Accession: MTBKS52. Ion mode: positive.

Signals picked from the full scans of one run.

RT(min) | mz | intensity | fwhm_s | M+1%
0.25 | 158.958 | 7.1e1 | 7 | -
0.34 | 158.961 | 7.3e1 | 6 | -
0.48 | 158.960 | 7.7e1 | 14 | -
0.70 | 640.875 | 4.8e2 | 3 | -
0.70 | 641.871 | 3.6e2 | 3 | -
0.70 | 639.876 | 3.4e2 | 3 | -
0.70 | 112.004 | 3.3e2 | 5 | 6
0.70 | 642.873 | 2.5e2 | 3 | -
0.70 | 384.923 | 2.3e2 | 4 | -
0.70 | 224.987 | 2.2e2 | 4 | -
0.70 | 643.870 | 1.7e2 | 3 | -
0.70 | 151.034 | 1.4e2 | 4 | -
0.70 | 526.894 | 1.1e2 | 3 | -
0.70 | 524.894 | 1.0e2 | 4 | -
0.70 | 610.881 | 9.3e1 | 3 | -
0.70 | 411.917 | 8.7e1 | 3 | -
0.70 | 612.884 | 8.6e1 | 3 | -
0.70 | 644.861 | 8.1e1 | 3 | -
0.70 | 296.939 | 7.7e1 | 4 | -
0.70 | 673.824 | 7.5e1 | 4 | -
0.71 | 109.997 | 7.8e2 | 3 | -
0.71 | 223.984 | 5.5e2 | 4 | -
0.71 | 182.957 | 5.1e2 | 4 | -
0.71 | 638.876 | 4.1e2 | 3 | -
0.71 | 200.970 | 3.9e2 | 4 | -
0.71 | 111.006 | 3.3e2 | 5 | -
0.71 | 382.924 | 2.6e2 | 4 | -
0.71 | 225.983 | 2.2e2 | 3 | 20
0.71 | 183.960 | 1.9e2 | 4 | -
0.71 | 383.925 | 1.9e2 | 3 | -
0.71 | 114.987 | 1.7e2 | 4 | 14
0.71 | 213.914 | 1.5e2 | 3 | -
0.71 | 128.019 | 1.4e2 | 5 | -
0.71 | 201.972 | 1.3e2 | 4 | -
0.71 | 410.917 | 1.2e2 | 4 | -
0.71 | 385.916 | 1.1e2 | 2 | -
0.71 | 412.919 | 1.1e2 | 3 | -
0.71 | 670.835 | 1.1e2 | 3 | -
0.71 | 270.943 | 1.0e2 | 3 | -
0.71 | 269.947 | 1.0e2 | 3 | -
0.71 | 414.883 | 1.0e2 | 3 | -
0.71 | 525.900 | 9.0e1 | 3 | -
0.71 | 672.828 | 8.3e1 | 3 | -
0.71 | 452.893 | 7.0e1 | 2 | -
0.72 | 140.961 | 1.5e2 | 4 | -
0.72 | 254.941 | 1.4e2 | 4 | -
0.72 | 413.879 | 1.4e2 | 3 | -
0.77 | 358.833 | 1.1e2 | 3 | -
0.77 | 426.820 | 7.7e1 | 3 | -
0.78 | 526.750 | 5.2e2 | 3 | -
0.78 | 442.790 | 3.7e2 | 3 | -
0.78 | 528.748 | 2.4e2 | 3 | -
0.78 | 626.689 | 1.7e2 | 3 | -
0.78 | 610.712 | 1.7e2 | 2 | -
0.78 | 710.650 | 1.5e2 | 3 | -
0.78 | 778.627 | 1.4e2 | 4 | -
0.78 | 696.670 | 1.0e2 | 3 | -
0.78 | 780.632 | 9.7e1 | 3 | -
0.78 | 846.620 | 8.3e1 | 3 | -
0.79 | 290.841 | 2.7e3 | 2 | -
0.79 | 542.723 | 1.0e3 | 3 | -
0.79 | 122.921 | 9.5e2 | 4 | -
0.79 | 292.842 | 9.5e2 | 3 | -
0.79 | 458.763 | 8.7e2 | 3 | -
0.79 | 544.722 | 5.8e2 | 3 | -
0.79 | 208.882 | 5.2e2 | 3 | -
0.79 | 460.762 | 4.0e2 | 3 | -
0.79 | 124.922 | 2.0e2 | 3 | -
0.79 | 374.807 | 1.7e2 | 3 | -
0.79 | 444.793 | 1.5e2 | 3 | -
0.79 | 546.717 | 1.5e2 | 4 | -
0.79 | 294.842 | 1.4e2 | 3 | -
0.79 | 291.848 | 1.4e2 | 3 | -
0.79 | 864.594 | 1.1e2 | 2 | -
0.79 | 712.641 | 1.1e2 | 3 | -
0.79 | 1120.443 | 8.9e1 | 2 | -
0.79 | 462.766 | 8.4e1 | 3 | -
0.79 | 207.889 | 8.2e1 | 3 | -
0.80 | 214.837 | 7.3e1 | 4 | -
0.81 | 208.970 | 5.0e2 | 2 | -
0.82 | 105.109 | 1.2e2 | 2 | -
0.83 | 147.073 | 4.4e2 | 4 | -
0.83 | 305.134 | 1.3e2 | 3 | -
0.84 | 258.103 | 1.1e2 | 4 | -
0.85 | 130.045 | 4.3e2 | 4 | -
0.85 | 148.055 | 5.6e2 | 3 | -
0.85 | 104.069 | 1.4e2 | 3 | -
0.85 | 102.053 | 1.1e2 | 4 | -
0.87 | 215.015 | 8.6e1 | 3 | -
0.89 | 219.025 | 1.6e2 | 4 | -
0.90 | 138.051 | 3.7e2 | 3 | -
0.92 | 263.013 | 3.2e2 | 7 | -
0.92 | 116.067 | 2.8e2 | 3 | -
0.92 | 193.069 | 1.5e2 | 2 | -
0.92 | 111.041 | 7.9e1 | 3 | -
0.93 | 489.191 | 1.1e2 | 5 | -
0.94 | 543.123 | 9.3e2 | 3 | 22
0.94 | 325.108 | 7.6e2 | 3 | -
0.94 | 383.073 | 5.6e2 | 5 | 18
0.94 | 365.100 | 4.2e2 | 5 | -
0.94 | 343.119 | 3.3e2 | 2 | -
0.94 | 335.059 | 3.2e2 | 2 | -
0.94 | 145.048 | 2.4e2 | 4 | -
0.94 | 490.171 | 1.8e2 | 3 | -
0.94 | 361.132 | 1.5e2 | 2 | -
0.94 | 685.234 | 1.5e2 | 3 | -
0.94 | 523.178 | 1.4e2 | 2 | -
0.94 | 1407.421 | 1.0e2 | 3 | -
0.95 | 163.059 | 1.1e2 | 4 | -
0.95 | 123.054 | 9.8e1 | 2 | -
0.95 | 883.246 | 8.1e1 | 3 | -
0.96 | 348.064 | 7.3e2 | 3 | 15
0.96 | 325.035 | 1.3e2 | 2 | -
0.96 | 1065.298 | 1.1e2 | 4 | -
0.96 | 541.130 | 9.6e1 | 4 | 37
0.96 | 576.091 | 7.9e1 | 5 | -
0.96 | 382.075 | 7.0e2 | 6 | -
0.96 | 723.188 | 2.8e2 | 4 | 23
0.96 | 738.139 | 1.7e2 | 3 | 51
0.97 | 396.028 | 8.7e1 | 6 | -
0.99 | 396.034 | 9.1e1 | 7 | -
1.01 | 517.001 | 7.7e1 | 5 | -
1.01 | 118.085 | 7.1e1 | 7 | -
1.29 | 118.085 | 9.2e1 | 5 | -
1.30 | 348.062 | 8.6e2 | 3 | -
1.31 | 349.070 | 1.1e2 | 3 | -
1.43 | 150.056 | 1.3e2 | 5 | 10
1.43 | 133.030 | 7.5e1 | 4 | -
1.48 | 169.010 | 2.7e2 | 3 | -
1.48 | 462.975 | 1.4e2 | 3 | -
1.48 | 242.988 | 1.4e2 | 4 | -
1.48 | 449.965 | 1.2e2 | 3 | -
1.48 | 113.021 | 9.7e1 | 3 | -
1.48 | 222.056 | 7.4e1 | 4 | -
1.48 | 125.022 | 7.4e1 | 4 | 12
1.49 | 227.017 | 7.9e1 | 3 | -
1.49 | 450.971 | 7.8e1 | 3 | -
1.50 | 337.086 | 2.7e2 | 4 | 31
1.50 | 437.969 | 2.1e2 | 3 | -
1.51 | 393.978 | 2.6e2 | 3 | -
1.51 | 129.016 | 1.9e2 | 4 | -
1.51 | 139.000 | 1.7e2 | 3 | -
1.51 | 322.082 | 9.1e1 | 7 | -
1.61 | 130.048 | 1.1e2 | 5 | -
1.68 | 165.051 | 2.1e2 | 8 | -
1.68 | 123.042 | 2.0e2 | 8 | 10
1.82 | 322.080 | 1.7e2 | 7 | 33
1.83 | 332.133 | 2.2e2 | 2 | -
1.84 | 113.033 | 1.0e2 | 2 | -
1.88 | 182.077 | 4.5e2 | 3 | -
1.88 | 613.149 | 3.2e2 | 5 | 29
1.88 | 307.580 | 9.8e1 | 5 | -
1.89 | 307.073 | 4.2e2 | 4 | -
1.89 | 613.154 | 3.7e2 | 4 | 26
1.89 | 165.051 | 3.3e2 | 3 | -
1.89 | 484.111 | 1.5e2 | 3 | 19
1.89 | 308.081 | 1.1e2 | 4 | -
1.89 | 355.070 | 8.1e1 | 5 | -
1.89 | 136.074 | 1.4e2 | 3 | -
1.89 | 101.021 | 1.3e2 | 3 | -
1.89 | 407.997 | 9.6e1 | 2 | -
1.96 | 348.067 | 1.8e2 | 3 | -
1.97 | 132.098 | 2.4e2 | 4 | 11
1.99 | 268.095 | 1.0e3 | 3 | -
1.99 | 136.059 | 1.7e2 | 3 | -
2.05 | 132.097 | 3.9e2 | 3 | -
2.27 | 160.075 | 8.2e1 | 3 | -
2.56 | 166.080 | 5.5e2 | 3 | 17
2.72 | 404.144 | 7.7e1 | 7 | -
2.74 | 219.130 | 9.4e1 | 3 | -
2.93 | 474.169 | 2.6e2 | 3 | 26
2.93 | 319.132 | 9.8e1 | 3 | -
3.04 | 298.095 | 1.4e2 | 3 | -
3.06 | 501.120 | 7.8e1 | 3 | -
3.15 | 448.188 | 3.0e2 | 4 | 19
3.20 | 188.067 | 3.4e2 | 3 | -
3.20 | 205.096 | 1.5e2 | 4 | -
3.61 | 582.148 | 1.7e3 | 3 | 28
3.61 | 1161.285 | 1.2e2 | 2 | 70
3.61 | 580.134 | 1.1e2 | 3 | -
3.61 | 563.132 | 1.1e2 | 2 | -
3.68 | 158.960 | 9.4e1 | 114 | -
3.80 | 582.149 | 3.8e3 | 4 | 35
3.80 | 580.133 | 2.3e2 | 4 | -
3.80 | 1742.418 | 2.0e2 | 3 | -
3.80 | 603.130 | 1.1e2 | 8 | -
3.80 | 680.058 | 7.7e1 | 5 | -
3.80 | 1795.358 | 7.0e1 | 3 | -
3.81 | 1161.285 | 2.9e2 | 3 | 62
3.81 | 563.132 | 2.2e2 | 4 | -
3.81 | 613.134 | 1.8e2 | 7 | 33
3.81 | 579.124 | 1.4e2 | 4 | -
3.81 | 1214.201 | 1.3e2 | 5 | 112
3.81 | 635.073 | 7.6e1 | 7 | -
3.81 | 607.596 | 7.1e1 | 4 | -
3.81 | 680.065 | 7.0e1 | 5 | -
3.81 | 1183.275 | 6.9e1 | 3 | 53
3.84 | 406.161 | 6.9e1 | 11 | -
3.86 | 581.136 | 5.0e3 | 4 | -
3.86 | 634.062 | 7.6e1 | 7 | -
3.88 | 568.144 | 7.7e1 | 3 | -
3.89 | 565.144 | 3.5e3 | 3 | 32
3.92 | 449.100 | 2.5e2 | 3 | -
3.92 | 1221.314 | 1.7e2 | 3 | 58
3.93 | 612.159 | 3.4e3 | 3 | 32
3.93 | 449.106 | 2.5e2 | 5 | -
3.93 | 610.147 | 2.1e2 | 4 | -
3.93 | 664.068 | 2.1e2 | 4 | -
3.93 | 665.075 | 1.8e2 | 4 | -
3.93 | 643.146 | 1.5e2 | 4 | 46
3.93 | 633.134 | 1.2e2 | 4 | 27
3.93 | 1275.220 | 1.2e2 | 3 | -
3.94 | 609.139 | 1.1e2 | 3 | -
4.00 | 595.163 | 1.3e2 | 3 | -
4.01 | 337.053 | 7.0e1 | 3 | -
4.02 | 158.959 | 9.5e1 | 8 | -
4.06 | 1129.297 | 2.0e2 | 3 | 58
4.06 | 587.133 | 1.5e2 | 4 | 33
4.06 | 1694.422 | 1.0e2 | 3 | -
4.06 | 664.066 | 7.6e1 | 4 | -
4.07 | 566.151 | 3.5e3 | 3 | 30
4.07 | 547.140 | 2.7e2 | 3 | -
4.07 | 1693.441 | 1.4e2 | 2 | -
4.07 | 245.184 | 9.1e1 | 3 | -
4.07 | 618.060 | 8.9e1 | 4 | -
4.07 | 619.070 | 7.1e1 | 4 | 40
4.08 | 956.128 | 1.1e2 | 3 | -
4.09 | 340.071 | 3.8e2 | 3 | -
4.09 | 730.044 | 8.9e1 | 2 | 58
4.09 | 437.988 | 7.7e1 | 3 | 28
4.12 | 449.098 | 2.0e3 | 3 | 31
4.14 | 448.096 | 7.3e1 | 3 | -
4.14 | 827.113 | 6.8e1 | 4 | 44
4.15 | 773.187 | 3.6e3 | 3 | 38
4.15 | 1337.340 | 7.5e1 | 3 | -
4.16 | 566.153 | 1.6e3 | 4 | 28
4.16 | 547.140 | 1.7e2 | 4 | -
4.17 | 565.143 | 4.5e3 | 4 | -
4.17 | 587.134 | 9.7e1 | 4 | 36
4.22 | 597.170 | 9.9e1 | 3 | -
4.27 | 236.179 | 3.7e2 | 3 | -
4.29 | 649.079 | 1.6e2 | 3 | 32
4.29 | 617.141 | 1.5e2 | 4 | 31
4.29 | 1243.232 | 1.1e2 | 2 | 52
4.30 | 596.163 | 2.4e3 | 3 | 30
4.30 | 433.108 | 2.2e2 | 3 | -
4.35 | 480.218 | 2.8e2 | 4 | 24
4.40 | 757.190 | 2.0e3 | 3 | 39
4.41 | 819.180 | 7.4e1 | 5 | -
4.41 | 809.173 | 7.1e1 | 4 | -
4.42 | 787.200 | 5.9e3 | 3 | 41
4.42 | 626.174 | 2.4e3 | 4 | 32
4.42 | 463.117 | 1.2e2 | 3 | -
4.42 | 679.086 | 1.2e2 | 2 | -
4.42 | 841.118 | 8.2e1 | 4 | -
4.43 | 482.235 | 3.0e2 | 4 | 27
4.43 | 678.082 | 1.4e2 | 3 | -
4.43 | 647.149 | 1.1e2 | 4 | 35
4.45 | 535.144 | 3.1e2 | 3 | -
4.47 | 480.215 | 2.6e2 | 4 | 29
4.51 | 482.236 | 1.7e2 | 3 | -
4.53 | 683.138 | 4.8e2 | 3 | 33
4.55 | 595.163 | 3.3e2 | 4 | 28
4.56 | 433.112 | 2.9e2 | 4 | 23
4.57 | 433.108 | 1.9e2 | 5 | 37
4.58 | 757.189 | 2.4e3 | 3 | 39
4.60 | 787.199 | 2.3e3 | 3 | 39
4.60 | 819.196 | 8.2e1 | 2 | -
4.62 | 581.146 | 9.8e1 | 4 | -
4.63 | 347.166 | 1.3e2 | 3 | -
4.64 | 339.069 | 1.9e2 | 3 | -
4.65 | 669.164 | 1.0e2 | 4 | -
4.66 | 503.188 | 9.7e1 | 3 | -
4.67 | 593.147 | 1.5e2 | 3 | 24
4.68 | 147.043 | 1.5e2 | 4 | -
4.69 | 147.040 | 1.5e2 | 3 | -
4.71 | 463.120 | 2.2e2 | 3 | -
4.74 | 449.100 | 1.2e3 | 2 | -
4.74 | 450.109 | 3.4e2 | 3 | -
4.74 | 339.071 | 7.5e1 | 2 | -
4.77 | 479.112 | 3.2e2 | 2 | 24
4.85 | 801.214 | 6.2e3 | 3 | 40
4.85 | 854.134 | 7.2e1 | 3 | -
4.86 | 741.196 | 9.4e2 | 3 | 40
4.87 | 331.079 | 1.9e2 | 2 | -
4.87 | 493.126 | 1.9e2 | 3 | -
4.88 | 771.204 | 5.8e3 | 4 | 40
4.89 | 793.185 | 1.1e2 | 4 | -
4.89 | 825.123 | 8.9e1 | 4 | -
4.91 | 655.180 | 2.1e2 | 3 | -
4.96 | 579.167 | 1.7e2 | 3 | -
5.04 | 639.183 | 1.7e3 | 3 | 30
5.07 | 609.175 | 4.1e2 | 3 | 36
5.10 | 577.149 | 4.7e2 | 3 | 30
5.13 | 625.170 | 1.4e2 | 4 | -
5.13 | 741.193 | 1.0e2 | 3 | -
5.13 | 317.024 | 7.7e1 | 5 | -
5.14 | 317.029 | 9.1e1 | 4 | 17
5.15 | 595.164 | 8.0e1 | 3 | -
5.16 | 801.219 | 1.0e2 | 4 | 33
5.16 | 787.192 | 8.0e1 | 5 | -
5.17 | 771.208 | 1.7e2 | 4 | -
5.21 | 433.111 | 1.5e2 | 4 | 23
5.24 | 353.083 | 2.2e2 | 4 | -
5.27 | 859.185 | 3.4e2 | 3 | 47
5.29 | 1038.161 | 1.4e2 | 3 | 80
5.30 | 493.116 | 4.0e3 | 3 | -
5.30 | 494.126 | 1.7e3 | 4 | -
5.30 | 985.251 | 1.1e3 | 3 | 47
5.30 | 495.135 | 4.3e2 | 4 | -
5.30 | 592.052 | 7.2e1 | 4 | -
5.31 | 492.120 | 1.2e2 | 4 | -
5.32 | 955.237 | 1.2e2 | 2 | -
5.32 | 331.082 | 7.8e1 | 5 | 23
5.33 | 463.117 | 9.9e2 | 4 | 30
5.33 | 214.176 | 3.6e2 | 4 | -
5.48 | 659.194 | 7.4e1 | 3 | -
5.51 | 831.225 | 2.4e2 | 4 | 46
5.53 | 515.145 | 8.8e1 | 4 | -
5.54 | 689.202 | 4.9e2 | 4 | 27
5.54 | 719.210 | 2.4e2 | 3 | 44
5.58 | 801.222 | 1.2e2 | 3 | 47
5.58 | 113.963 | 7.1e1 | 73 | -
5.64 | 659.190 | 1.4e2 | 4 | 34
5.67 | 801.216 | 1.4e2 | 4 | 49
5.72 | 689.201 | 5.4e2 | 3 | 36
5.75 | 771.212 | 9.6e1 | 4 | 39
5.78 | 130.966 | 6.9e1 | 15 | -
5.78 | 411.036 | 2.0e2 | 4 | -
6.05 | 699.187 | 1.1e2 | 3 | 42
6.06 | 113.963 | 6.9e1 | 18 | -
6.52 | 130.966 | 7.1e1 | 37 | -
6.55 | 111.017 | 6.8e1 | 85 | -
6.86 | 158.960 | 1.5e2 | 161 | -
6.92 | 130.964 | 7.7e1 | 11 | -
7.08 | 331.075 | 3.2e2 | 6 | -
7.09 | 331.078 | 3.1e2 | 5 | -
7.09 | 332.086 | 7.4e1 | 4 | -
7.13 | 128.950 | 7.1e1 | 27 | -
7.15 | 364.133 | 1.4e2 | 6 | 26
7.16 | 275.197 | 3.0e2 | 5 | -
7.16 | 351.210 | 2.7e2 | 4 | 23
7.16 | 293.209 | 1.9e2 | 3 | -
7.16 | 195.136 | 7.3e1 | 4 | -
7.23 | 113.963 | 7.3e1 | 60 | -
7.30 | 527.147 | 7.9e1 | 5 | -
7.31 | 158.961 | 1.5e2 | 13 | -
7.48 | 158.960 | 1.7e2 | 229 | 9
7.59 | 353.225 | 2.7e2 | 4 | 17
7.59 | 295.224 | 1.5e2 | 7 | -
7.59 | 195.135 | 1.2e2 | 5 | -
7.59 | 277.214 | 1.2e2 | 5 | -
7.59 | 307.085 | 7.9e1 | 5 | -
7.59 | 714.392 | 7.4e1 | 4 | -
7.69 | 179.140 | 2.9e2 | 7 | 17
7.69 | 161.130 | 1.9e2 | 7 | -
7.69 | 482.226 | 1.6e2 | 3 | 43
7.70 | 269.080 | 8.3e1 | 7 | -
7.94 | 549.304 | 7.1e1 | 7 | -
8.03 | 113.963 | 7.0e1 | 71 | -
8.19 | 128.951 | 6.9e1 | 6 | -
8.61 | 128.951 | 7.3e1 | 62 | -
8.90 | 158.961 | 1.4e2 | 6 | -
9.00 | 113.963 | 7.1e1 | 170 | -
9.06 | 432.231 | 1.2e2 | 7 | 36
9.07 | 387.175 | 4.6e2 | 14 | 28
9.07 | 418.219 | 1.9e2 | 16 | 32
9.07 | 409.159 | 2.0e2 | 14 | -
9.12 | 432.238 | 1.2e2 | 7 | -
9.23 | 432.233 | 9.7e1 | 5 | 26
10.50 | 699.344 | 1.4e2 | 5 | -
10.50 | 694.395 | 7.8e1 | 11 | -
10.50 | 730.284 | 7.5e1 | 13 | -
10.51 | 699.354 | 1.5e2 | 9 | 41
10.51 | 353.266 | 1.4e2 | 9 | -
10.53 | 730.274 | 7.0e1 | 6 | -
10.63 | 518.319 | 2.9e2 | 10 | 28
10.67 | 353.270 | 8.4e1 | 3 | -
10.76 | 353.268 | 7.8e1 | 4 | -
10.93 | 158.962 | 9.0e1 | 4 | -
11.19 | 520.335 | 2.2e2 | 7 | 33
11.26 | 158.961 | 8.8e1 | 78 | -
11.39 | 478.289 | 3.4e2 | 12 | 29
11.43 | 520.333 | 8.7e2 | 12 | 30
11.46 | 579.275 | 9.2e1 | 6 | 29
11.51 | 537.298 | 1.8e2 | 12 | 34
11.52 | 353.267 | 1.7e2 | 9 | -
11.64 | 353.266 | 9.6e1 | 12 | -
11.69 | 521.337 | 1.4e2 | 10 | -
11.98 | 357.257 | 8.9e1 | 7 | -
11.98 | 401.284 | 8.1e1 | 19 | -
12.11 | 496.335 | 2.1e2 | 14 | 30
12.34 | 496.333 | 1.2e2 | 6 | -
12.48 | 522.349 | 1.2e2 | 17 | -
12.95 | 139.986 | 8.0e1 | 17 | -
13.12 | 139.987 | 7.5e1 | 10 | -
14.05 | 139.987 | 8.6e1 | 47 | -
14.26 | 531.397 | 2.7e2 | 9 | 42
14.26 | 447.246 | 1.1e2 | 6 | -
14.26 | 384.190 | 7.7e1 | 8 | 50
